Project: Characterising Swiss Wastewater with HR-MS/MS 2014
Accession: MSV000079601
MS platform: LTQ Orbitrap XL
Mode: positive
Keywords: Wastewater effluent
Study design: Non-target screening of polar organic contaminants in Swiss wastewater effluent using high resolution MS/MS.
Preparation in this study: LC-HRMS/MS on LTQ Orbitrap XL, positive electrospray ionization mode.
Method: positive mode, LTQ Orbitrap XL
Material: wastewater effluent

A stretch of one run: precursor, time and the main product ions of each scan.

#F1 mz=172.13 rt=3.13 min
peak_mz, Int.
157.041, 4
154.906, 94
153.920, 100
143.920, 7
142.014, 3
136.872, 3
136.082, 3
127.888, 18
127.032, 6
125.979, 17
116.111, 3
112.919, 3
111.942, 10
97.991, 4
95.971, 7
89.937, 8
88.952, 9
86.002, 2
83.970, 2
81.002, 2
71.988, 3

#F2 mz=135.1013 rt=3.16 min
peak_mz, Int.
117.883, 12
108.002, 8
105.000, 3
91.015, 100
89.930, 11
89.102, 8
73.069, 11

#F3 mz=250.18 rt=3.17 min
peak_mz, Int.
235.129, 2
232.967, 9
231.965, 61
222.043, 3
218.040, 2
213.880, 2
205.978, 6
204.926, 2
203.956, 7
190.013, 4
187.945, 3
186.034, 2
183.990, 59
164.905, 2
162.929, 3
161.032, 3
156.845, 10
155.866, 100
135.971, 25
114.899, 5
107.885, 10
94.904, 3
91.952, 5
90.980, 4
85.979, 2

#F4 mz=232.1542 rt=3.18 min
peak_mz, Int.
218.913, 3
216.926, 62
215.939, 100
206.063, 12
203.038, 4
201.978, 11
198.957, 17
191.917, 6
190.955, 5
189.981, 17
188.895, 2
187.911, 17
184.875, 5
177.964, 4
177.003, 3
176.040, 9
174.820, 2
173.931, 6
163.939, 5
161.914, 6
161.062, 4
160.135, 4
158.163, 3
156.923, 6
151.870, 5
149.853, 2
148.926, 2
148.071, 5
135.970, 3
116.037, 7
114.941, 7
113.943, 22
80.899, 10

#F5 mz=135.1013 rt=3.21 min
peak_mz, Int.
116.956, 64
102.981, 4
90.931, 2
88.959, 100

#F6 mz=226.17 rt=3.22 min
peak_mz, Int.
208.980, 36
207.945, 100
197.938, 6
194.991, 3
193.999, 10
191.030, 3
190.175, 3
183.966, 26
182.872, 3
181.995, 5
181.061, 5
179.976, 15
178.069, 2
169.954, 31
167.971, 5
167.028, 5
165.993, 7
165.050, 3
163.912, 3
154.021, 3
152.059, 3
147.997, 3
141.926, 3
141.008, 2
139.986, 5
138.027, 3
126.929, 2
125.989, 4
124.925, 3
122.877, 8
97.938, 2

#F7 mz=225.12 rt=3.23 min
peak_mz, Int.
210.136, 5
207.983, 25
206.958, 100
196.929, 15
196.058, 3
193.014, 13
188.888, 10
182.924, 16
182.019, 6
180.934, 7
180.152, 5
178.910, 23
168.926, 4
165.940, 4
164.940, 9
162.912, 9
161.022, 3
152.892, 7
152.102, 2
151.029, 5
148.995, 3
146.989, 2
139.902, 26
138.991, 12
125.931, 17
124.974, 3
108.935, 3

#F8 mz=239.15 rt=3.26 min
peak_mz, Int.
222.011, 14
220.929, 100
211.083, 7
206.909, 25
202.907, 8
196.986, 5
196.072, 2
195.009, 14
194.136, 5
192.983, 21
181.979, 23
180.935, 6
179.937, 3
178.918, 9
177.026, 8
175.041, 3
172.897, 3
171.023, 3
166.959, 3
164.931, 4
160.880, 2
153.957, 7
152.957, 2
150.967, 4
149.865, 5
149.055, 2
140.020, 2
132.939, 17
106.982, 3
88.886, 10
71.962, 3

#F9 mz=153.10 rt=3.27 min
peak_mz, Int.
135.985, 100
135.001, 79
125.014, 33
124.089, 5
123.026, 3
120.907, 11
112.069, 7
110.948, 42
109.012, 12
106.993, 23
104.892, 46
103.904, 27
97.000, 10
94.977, 10
93.098, 10
76.055, 2

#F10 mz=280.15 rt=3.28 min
peak_mz, Int.
262.915, 30
262.027, 100
252.104, 5
251.014, 4
250.023, 2
247.994, 24
244.015, 7
237.877, 5
237.040, 2
236.039, 8
234.919, 5
234.061, 14
222.062, 3
220.909, 7
219.953, 14
219.083, 3
218.029, 6
217.048, 3
216.056, 8
211.783, 4
209.958, 13
208.048, 2
205.971, 6
204.004, 3
201.928, 3
201.041, 4
194.006, 4
191.818, 3
190.938, 16
189.953, 2
167.926, 2
166.117, 3
163.813, 2
150.969, 3

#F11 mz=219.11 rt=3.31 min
peak_mz, Int.
204.021, 7
203.076, 8
201.938, 21
200.975, 100
190.998, 13
190.191, 2
186.982, 14
183.810, 18
183.114, 2
176.943, 6
175.988, 5
175.027, 9
173.914, 5
172.950, 27
172.087, 2
162.910, 11
161.037, 3
160.063, 16
158.921, 5
157.889, 3
154.986, 3
151.075, 5
148.880, 4
147.019, 4
145.986, 4
145.006, 2
137.014, 17
133.006, 12
121.029, 5
119.063, 2
94.958, 4
81.962, 3
78.027, 6

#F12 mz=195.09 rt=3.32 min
peak_mz, Int.
179.901, 3
177.995, 15
176.932, 100
166.952, 28
166.007, 3
164.985, 8
163.035, 8
153.017, 8
152.007, 6
151.015, 6
149.997, 11
148.912, 20
137.983, 63
136.965, 3
135.930, 4
135.021, 9
132.886, 10
131.955, 3
130.860, 16
125.023, 11
123.956, 11
120.903, 5
109.931, 4
109.059, 3
106.865, 19
106.008, 3
104.966, 2
88.896, 8
73.022, 2
72.043, 3
70.007, 2
